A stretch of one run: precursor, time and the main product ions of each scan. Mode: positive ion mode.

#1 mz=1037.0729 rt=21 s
major (20-100%)	116.0702 922.0085
minor (0-20%)	923.0120 175.1169 117.0735 924.0192 114.1198 972.3057 186.0199 934.2066 817.5065 112.8950 766.7743 176.1290 922.1594 194.0339 278.9971 213.0804

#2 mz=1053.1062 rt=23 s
major (20-100%)	922.0049
minor (0-20%)	923.0027 136.0601 175.1202 112.8946 132.0991 266.8654 848.4639 128.0119 924.0255 190.0114 171.0133

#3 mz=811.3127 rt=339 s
major (20-100%)	425.1343 426.1414
minor (0-20%)	484.9737 98.8971 123.9380 516.7064 410.0732 126.1297 410.1598 426.2057 136.0744 184.0706 425.2500 306.2465 428.2107 449.1725 716.1781 407.9987 653.6113 401.8865 377.0456 717.5087 152.0713 451.1885 593.3372 409.1639 552.8981 425.4058 522.2520 587.9024 733.3724 400.7755 466.8091 637.7511 96.9223 494.8645

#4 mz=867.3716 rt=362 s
major (20-100%)	453.1675 454.1718
minor (0-20%)	455.1664 437.1926 611.1710 614.6897 455.2243 343.1945 514.9675 456.1853 501.8530 777.0249 278.9525 354.0131 450.8628 767.1215 399.9913 446.8535 471.0269 523.2192 140.0659 438.1901 439.1884 764.8548 456.9868 606.5701 337.0210 504.8991 590.9371 535.6508 232.9463 402.9107 452.3751 400.1504 369.0019 574.1691

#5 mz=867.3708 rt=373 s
major (20-100%)	453.1658 454.1716 455.1635
minor (0-20%)	437.1924 604.5259 381.9944 452.2994 463.1825 740.3544 148.0340 472.9016 623.9310 627.3419 409.0230 807.9644 748.0331 455.2339 410.2421 437.2248 493.9095 120.0061 645.3384 801.2207 399.8724 733.0706 479.0990 780.9981 736.1578 787.4500 643.0327 168.0358 741.0415 184.0786 542.7181 317.9895 457.3358

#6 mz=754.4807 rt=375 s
major (20-100%)	437.1941 438.2005 184.0735
minor (0-20%)	135.0028 509.3312 86.0974 204.1057 515.1303 489.1674 437.2520 552.0474 587.8732 340.2859 642.1609 715.9596 513.0030 234.1860 341.1944 453.1765 565.0795 386.7725 571.4910 527.2286 519.9283 554.7550 151.0067 421.0462 516.1776 518.2888 531.2025 280.9850 454.1699 461.1441 524.9307 592.0447 703.0824

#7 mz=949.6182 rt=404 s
major (20-100%)	496.3416 497.3433
minor (0-20%)	104.1034 478.3290 171.1005 518.3228 624.9744 313.2715 184.0768 584.3026 749.9265 494.3604 459.2381 759.4174 378.0304 487.6783 750.2967 789.3256 206.1157 251.8623 689.2208 562.1633 519.3184 497.4103 497.2893 483.2416 152.8886 654.9078 689.4661 311.0693 366.7186 764.9767 249.1064 398.0263 463.2469 486.2834

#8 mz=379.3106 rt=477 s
major (20-100%)	379.3127
minor (0-20%)	195.0905 182.0850 100.9837 265.2703 104.1038 184.0679 258.1028 183.0741 195.1109 187.1498 319.1463 129.0464 251.0522 311.3113 199.0372 172.9490 264.2611 263.2603 166.0702 306.1734 310.3265 332.3086 356.3587

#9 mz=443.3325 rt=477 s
major (20-100%)	443.3341
minor (0-20%)	424.3322 168.0847 211.0103 247.2400 136.9267 176.0633 284.2199 411.2212 265.9766 424.3036 133.0628 399.2408 325.2405 239.1309 241.1856 329.7733 118.0846 147.1092 169.0835 143.0390 195.9336 356.8054 204.0490 325.2728 441.2995 270.9140 257.0117 441.7711

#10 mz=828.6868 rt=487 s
major (20-100%)	184.0737 264.2648
minor (0-20%)	265.2737 769.4590 648.6202 631.6185 630.6319 777.7247 247.2464 585.5673 104.1119 771.4755 782.5551 185.0760 616.5996 224.1302 495.5857 291.1893 430.6825 689.6282 319.2601 785.5162 384.3762 144.0632 303.2968 341.3122 642.4940 661.5790 410.8305 461.9944 552.5082 713.4891 204.0861 263.2314 124.9982 146.9767

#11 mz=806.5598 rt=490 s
major (20-100%)	184.0717
minor (0-20%)	185.0786 749.5054 146.9828 625.5056 747.4794 806.5687 495.3062 447.3328 804.2108 400.2817 722.4950 292.0103 127.0577 746.4791 65.8831 462.2706 184.1073 86.0918 164.1416 661.6111 186.0770 624.5167 803.7768 305.0020 798.6003 121.1039 209.1546 597.1242 666.4732 667.5120 681.3884 273.8236 551.5092 664.5211 689.6272

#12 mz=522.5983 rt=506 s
major (20-100%)	522.5983 383.3497 384.3526
minor (0-20%)	352.3514 427.0600 109.1033 320.2875 210.9643 190.0628 418.8226 178.9768 264.2678 322.3221 479.3694 285.9116 372.2670 383.2314 452.2365 445.3765 244.9575 313.2049 506.3663 520.3370 190.0135 308.0024 136.0096 353.2640 383.3948 184.0724 238.1116 495.8647 449.3286 192.0714 203.1415 487.2311 156.0288

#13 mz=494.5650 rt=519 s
major (20-100%)	494.5664
minor (0-20%)	349.2684 109.0970 271.3134 419.2374 256.2602 492.5633 242.2457 270.2764 222.1465 349.3315 335.2103 318.8161 351.1619 76.1039 334.9446 453.3487 140.0709 184.0706 381.0744 270.8584 256.1011 190.0216 380.2871 257.1042 407.3244 282.8242 461.4176 491.3993 258.0070

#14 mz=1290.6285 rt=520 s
major (20-100%)	637.3054 654.3318 638.3087 659.2883
minor (0-20%)	639.3148 660.2996 700.3262 635.3142 659.4040 409.3533 581.2292 554.1519 579.3405 655.2983 641.3762 649.0359 306.1250 582.2471 278.1635 636.0710 677.3134 703.5631 647.5934 1274.6040 614.7059 779.2336 780.5826 1273.6177 525.4144 651.5400 655.3430 655.4046 782.6166 808.5645 845.5841 869.4968

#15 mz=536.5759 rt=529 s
major (20-100%)	536.5771 397.3729
minor (0-20%)	284.2931 184.0708 366.3689 398.3976 125.0783 181.1562 369.3351 241.1550 182.9156 252.2634 266.2687 456.3465 282.2757 168.0410 256.2636 264.2730 522.5176 226.0868 281.2987 362.9601 389.2752 158.0691 254.2913 221.1612 400.7560 258.2883 265.2609 285.3037 367.3721 399.3809 349.2390 111.1141 398.3660 232.0649

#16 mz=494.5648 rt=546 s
major (20-100%)	494.5630
minor (0-20%)	270.2807 366.1592 256.2824 242.2797 88.0767 270.3159 283.2589 109.1011 473.9008 271.3264 201.0925 210.1507 242.2453 429.0420 85.0987 195.1358 292.0955 492.3029 411.2897 479.4561 252.8697 477.8078 184.0760 289.2216 167.0887 284.2936 212.2365 309.1021 378.3358 232.0040 346.9836 363.1831

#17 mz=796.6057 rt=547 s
major (20-100%)	184.0729
minor (0-20%)	185.0726 146.9821 652.5398 508.5377 749.5074 741.5416 267.2554 128.1222 737.5005 385.2690 465.2342 604.5342 655.6202 123.1184 738.5475 793.5986 463.1998 723.4924 204.0828 739.5094 130.9366 194.9998 240.1587 324.1158 653.5569 675.6467 740.4520 111.1119 408.3681 107.0861 131.0890 184.0991 523.5883 538.5464 577.9294

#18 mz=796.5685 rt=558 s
major (20-100%)	184.0730 653.5477 146.9838
minor (0-20%)	796.5634 204.0873 508.5410 185.0727 613.5003 793.5320 89.0084 101.0698 655.5649 613.4740 654.5438 86.0532 629.4109 356.2906 247.2403 590.5908 593.1297 186.0801 205.0971 111.1120 341.3198 532.2119 330.1384 738.4746 783.5984 250.8983 652.5376 206.9330 527.2935 307.1972 653.6339 162.8812 339.2956

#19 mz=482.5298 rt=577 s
major (20-100%)	482.5238 480.5505 254.2827 270.3182 443.3441
minor (0-20%)	105.0674 402.4567 217.1970 225.0388 258.2817 85.0273 425.2912 230.2544 109.1012 367.1910 402.3849 132.1061 464.5330 465.1230 281.1685 326.3279 425.3609 256.2571 282.3163 457.3106 355.2790 436.3154 298.0816 479.3910 189.1622 341.2020 325.3052 255.2906 446.3796 242.2891 465.5217

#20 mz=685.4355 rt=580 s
major (20-100%)	685.4340 184.0678 101.0736
minor (0-20%)	147.1139 89.0589 232.0978 166.0932 109.0969 325.9972 173.1241 404.3967 625.4562 149.0855 265.2507 308.1206 533.4130 270.1618 280.2623 551.3283 230.1576 545.3748 644.6062 307.2733 477.3427 533.0504 550.5911 682.4321 355.2823 496.2726 487.2918 609.3934 667.6150 164.0118 331.2439 533.3304 566.5405

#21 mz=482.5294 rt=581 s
major (20-100%)	480.5515 482.5293 254.2868 255.2808 464.5274
minor (0-20%)	227.2056 136.1207 151.0702 137.1291 297.0696 337.1088 223.1340 335.2027 258.2782 173.0732 233.0860 306.1718 479.3200 286.3273 266.2909 227.0379 426.2791 226.2448 383.1646 392.3239 480.4835 190.0954 215.0896 235.2214 462.3698 443.3519 237.1062 242.2795 260.9494 294.9833 310.3193

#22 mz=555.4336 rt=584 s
major (20-100%)	236.1267 254.1388 190.1211 264.2701 391.2805 208.1347
minor (0-20%)	252.1276 255.1438 392.2881 509.5521 197.0828 207.1217 163.1155 279.1689 508.5560 105.0715 182.1340 255.9295 237.1261 411.3827 47.9008 448.2659 180.1420 366.2751 283.2872 107.0450 235.1245 239.0911 206.1163 187.1173 199.0429 162.0500 199.1663 145.0982 167.0837 193.1197

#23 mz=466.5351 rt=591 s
major (20-100%)	466.5355
minor (0-20%)	176.1058 242.2842 215.2534 155.1041 179.0807 228.1240 136.1094 228.2741 127.0715 251.1629 394.3512 149.0567 420.3458 121.1064 177.1467 153.0217 312.9413 184.0763 310.3060 153.1274 462.2598 182.1181 235.1244 464.4260 133.0837 446.3759 450.4928 270.3062 450.5349 112.0696 267.1551 427.8906 453.3409 464.7163 110.0606

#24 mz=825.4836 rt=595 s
major (20-100%)	305.9827 184.0745 825.4849
minor (0-20%)	252.2687 756.5466 757.5567 666.4764 630.6153 697.5034 689.6183 125.0049 264.2662 265.2706 656.0231 186.0774 266.9893 124.0865 130.0511 289.9838 306.9744 384.3726 649.6697 541.4647 185.0721 760.5637 315.1252 264.2892 807.4843 639.4799 767.5969 823.5031 178.1296 646.6530 686.6147 165.1137 563.4891

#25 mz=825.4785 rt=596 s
major (20-100%)	305.9793 184.0739 306.9859 303.9822 825.4775 264.2746
minor (0-20%)	101.0615 253.2742 725.5491 756.5546 143.9818 646.5049 307.9914 289.9879 341.3006 142.9366 382.4217 520.4948 757.5686 206.0602 822.6120 311.0234 378.0764 687.6226 630.6055 235.0445 618.5895 292.3263 342.3040 571.5477 823.5877 145.0515 150.1772 227.9162 293.2140 302.7116

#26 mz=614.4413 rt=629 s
major (20-100%)	614.4355 502.3103 390.1842
minor (0-20%)	216.0851 340.3323 221.0812 266.2555 310.3161 204.1314 351.1992 503.4002 193.0947 398.2684 142.1418 282.2832 203.0848 217.1325 314.2786 462.4045 239.0879 577.5112 612.8931 612.6373 280.2992 249.1033 311.3079 141.1032 181.0410 223.0690 355.2827 372.1814 499.2876 309.3154 612.5438 326.3170 410.4678

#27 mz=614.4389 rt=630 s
major (20-100%)	614.4388 502.3097 503.3149 577.5198 205.1409
minor (0-20%)	282.3177 284.2668 411.3453 176.0660 390.1948 312.3133 261.1713 333.3205 445.7119 608.3936 612.6420 255.1191 559.3673 565.5479 311.3675 544.4889 239.0726 559.5178 161.1327 272.9727 239.0203 313.2721 327.9745 488.2230 321.9259 268.1662 309.3189 174.1223 428.2560 391.1833 263.0927

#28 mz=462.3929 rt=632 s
major (20-100%)	420.3426 462.3954 242.2844 418.2052 85.0971 248.1667 270.3195 139.0942 188.8483 242.2432 214.2515 350.2544 351.3080 421.3502 343.1331 320.3307 350.7977 460.4478 348.1850 423.2080 181.9010 424.3210 360.2163 460.2708 421.0556 326.1705 422.3537 451.9203 251.0781 311.2419 459.4352 459.1796
minor (0-20%)	310.7652 338.1948 459.4778

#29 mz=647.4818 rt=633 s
major (20-100%)	647.4860 264.2697 265.2673 644.6006 602.5889
minor (0-20%)	520.5737 89.0610 313.2758 645.4763 268.3100 233.1202 222.1856 283.3198 335.2184 384.3263 423.2011 587.5424 266.2820 336.2236 446.2839 582.5084 191.9037 628.6090 466.6642 422.0065 588.5258 391.2439 463.4620 282.3136 509.3506 269.1247 292.3069 586.4828 645.5947 282.2768 609.4888

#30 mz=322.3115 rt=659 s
major (20-100%)	322.3096
minor (0-20%)	111.0681 174.0986 249.0877 110.0626 149.0711 230.1126 145.0886 184.9915 264.2257 276.2240 280.1595 120.0803 214.1144 279.2453 283.1286 109.0763 233.0864 172.0849 236.2036 209.1435 195.1610 252.1465 320.2946 320.2661 186.0529 227.1640 237.1219 213.1092 240.1127 279.1158

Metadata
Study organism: Homo sapiens
Acquired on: maXis
Preparation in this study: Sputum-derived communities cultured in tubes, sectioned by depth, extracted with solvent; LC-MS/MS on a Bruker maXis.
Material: sputum culture section
Treatment: untreated
Title: 3D WinCF Tubes
